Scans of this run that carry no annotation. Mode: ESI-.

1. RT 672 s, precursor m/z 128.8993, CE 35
masses = [128.891]
heights = [100]

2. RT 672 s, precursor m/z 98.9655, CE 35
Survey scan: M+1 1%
masses = [50.888,53.282,58.591,67.576,70.406,70.485,73.538,73.568,80.331,80.447,81.407,84.829,92.193]
heights = [78,76,87,97,81,86,100,78,94,75,79,91,95]

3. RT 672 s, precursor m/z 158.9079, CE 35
masses = [61.987,62.984,78.918,88.039,97.065,106.040,115.075,132.056,158.908]
heights = [100,2,2,3,3,3,4,3,48]

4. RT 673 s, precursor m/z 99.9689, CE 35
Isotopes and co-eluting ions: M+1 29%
masses = [50.941,58.029]
heights = [40,100]

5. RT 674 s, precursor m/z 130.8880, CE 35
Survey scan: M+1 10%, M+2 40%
masses = [130.888]
heights = [100]

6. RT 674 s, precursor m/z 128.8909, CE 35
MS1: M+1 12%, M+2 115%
masses = [128.891]
heights = [100]

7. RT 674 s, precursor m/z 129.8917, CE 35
masses = [129.892,130.040]
heights = [100,1]

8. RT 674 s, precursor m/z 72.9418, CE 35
masses = [52.020,52.939,53.891,61.448,66.481,66.716,66.753,69.599,69.630,72.942]
heights = [6,6,6,5,7,9,7,6,8,100]

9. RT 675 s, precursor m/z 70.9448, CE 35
masses = [54.242,58.778,61.790,64.336,64.338,68.413,68.936,70.945]
heights = [6,5,5,6,6,6,5,100]

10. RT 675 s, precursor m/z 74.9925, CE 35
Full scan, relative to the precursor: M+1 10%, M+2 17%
masses = [72.992,74.993]
heights = [1,100]

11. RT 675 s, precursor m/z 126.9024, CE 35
masses = [66.092,70.042,84.951,107.997,124.837,126.902]
heights = [2,2,2,2,2,100]

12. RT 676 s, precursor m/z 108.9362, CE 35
masses = [50.002,58.029,67.029,68.013,82.029,98.921,108.936]
heights = [5,10,100,12,27,4,37]

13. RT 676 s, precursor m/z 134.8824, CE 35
masses = [75.008,99.924,134.882]
heights = [2,1,100]

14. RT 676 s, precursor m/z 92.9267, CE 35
masses = [65.013,74.990,91.012,92.927]
heights = [4,2,2,100]

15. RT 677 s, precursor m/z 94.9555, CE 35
masses = [76.969]
heights = [100]

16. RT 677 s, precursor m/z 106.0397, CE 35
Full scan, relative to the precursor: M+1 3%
masses = [59.995,64.018,65.013,79.029,106.040]
heights = [2,12,16,1,100]

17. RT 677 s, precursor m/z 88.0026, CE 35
masses = [59.056,69.072,71.074,88.003]
heights = [8,9,8,100]

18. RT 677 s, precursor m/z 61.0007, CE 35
masses = [60.992]
heights = [100]

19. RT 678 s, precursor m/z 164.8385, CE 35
masses = [61.987,75.007,82.040,121.028,149.008,164.836]
heights = [1,2,1,9,1,100]

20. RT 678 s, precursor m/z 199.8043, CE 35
masses = [162.838,164.835,199.804]
heights = [93,89,100]

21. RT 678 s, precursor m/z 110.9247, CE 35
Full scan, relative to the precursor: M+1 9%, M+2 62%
masses = [67.004,69.911,69.978,73.007,110.925]
heights = [1,1,1,1,100]

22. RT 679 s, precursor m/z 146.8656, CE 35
masses = [79.027,79.054,105.045,106.040,120.055,146.866]
heights = [1,1,1,1,1,100]

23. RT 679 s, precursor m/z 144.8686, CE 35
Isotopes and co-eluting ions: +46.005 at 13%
masses = [83.049,101.060,118.040,144.869]
heights = [2,3,3,100]

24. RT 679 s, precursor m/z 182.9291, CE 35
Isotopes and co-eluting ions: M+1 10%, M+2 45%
masses = [61.987,182.929]
heights = [100,47]

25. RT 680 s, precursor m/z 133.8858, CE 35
masses = [65.013,79.020,85.089,91.003,100.997,106.040,106.862,107.024,116.897,123.905,133.886]
heights = [1,1,1,1,1,1,1,1,1,1,100]

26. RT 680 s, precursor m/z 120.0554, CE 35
masses = [52.067,61.987,65.013,72.054,79.029,120.056]
heights = [3,38,6,4,4,100]

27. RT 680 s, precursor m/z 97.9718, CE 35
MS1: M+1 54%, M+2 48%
masses = [60.992,70.029,72.013,97.971]
heights = [75,76,79,100]

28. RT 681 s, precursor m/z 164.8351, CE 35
masses = [61.987,75.008,82.040,121.028,149.008,164.836]
heights = [1,1,1,7,1,100]

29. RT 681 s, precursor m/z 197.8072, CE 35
masses = [160.841,162.838,197.807]
heights = [37,100,69]

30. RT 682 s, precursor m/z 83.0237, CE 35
masses = [54.027,66.958,81.033,83.024]
heights = [1,1,1,100]

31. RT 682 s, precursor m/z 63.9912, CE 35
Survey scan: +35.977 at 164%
masses = [63.961,63.991]
heights = [1,100]

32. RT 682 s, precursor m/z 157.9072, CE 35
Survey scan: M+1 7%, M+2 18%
masses = [61.987,92.049,157.907]
heights = [100,2,70]

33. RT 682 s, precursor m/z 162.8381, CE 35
masses = [121.051,162.838]
heights = [1,100]

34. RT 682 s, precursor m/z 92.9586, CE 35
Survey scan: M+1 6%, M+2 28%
masses = [55.051,65.013,65.038,65.997,72.938,73.010,74.990,92.959]
heights = [4,18,4,9,4,15,6,100]

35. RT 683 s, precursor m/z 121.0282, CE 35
masses = [61.987,62.902,62.985,65.013,65.997,69.094,76.038,93.033,94.028,101.865,121.028]
heights = [28,17,16,19,30,17,41,43,16,20,100]

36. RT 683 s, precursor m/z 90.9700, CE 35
masses = [50.002,59.966,74.990,75.961,90.970]
heights = [3,1,7,1,100]

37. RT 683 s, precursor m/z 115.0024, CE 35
masses = [71.013,71.049,73.039,74.993,115.002]
heights = [100,6,3,3,8]

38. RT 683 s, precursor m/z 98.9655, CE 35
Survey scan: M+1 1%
masses = [53.451,57.570,62.259,66.987,74.129,76.165,81.665]
heights = [70,70,78,83,80,87,100]

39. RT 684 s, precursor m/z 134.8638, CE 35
masses = [99.925,134.864]
heights = [1,100]

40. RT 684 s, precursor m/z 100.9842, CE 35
masses = [58.029,74.992,78.980,79.012,79.093,87.117]
heights = [100,82,48,53,44,47]

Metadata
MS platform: Q Exactive
Dose: 90 nM
Setting: Puget Sound seawater, 8 m depth, summer
Treatment: 13C7,15N-labelled homarine
Latitude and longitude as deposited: 48.15 N, 123.01 W
Method: HILIC negative mode DDA
Material: marine particulate matter on filter
Time: 6 hours
Dataset: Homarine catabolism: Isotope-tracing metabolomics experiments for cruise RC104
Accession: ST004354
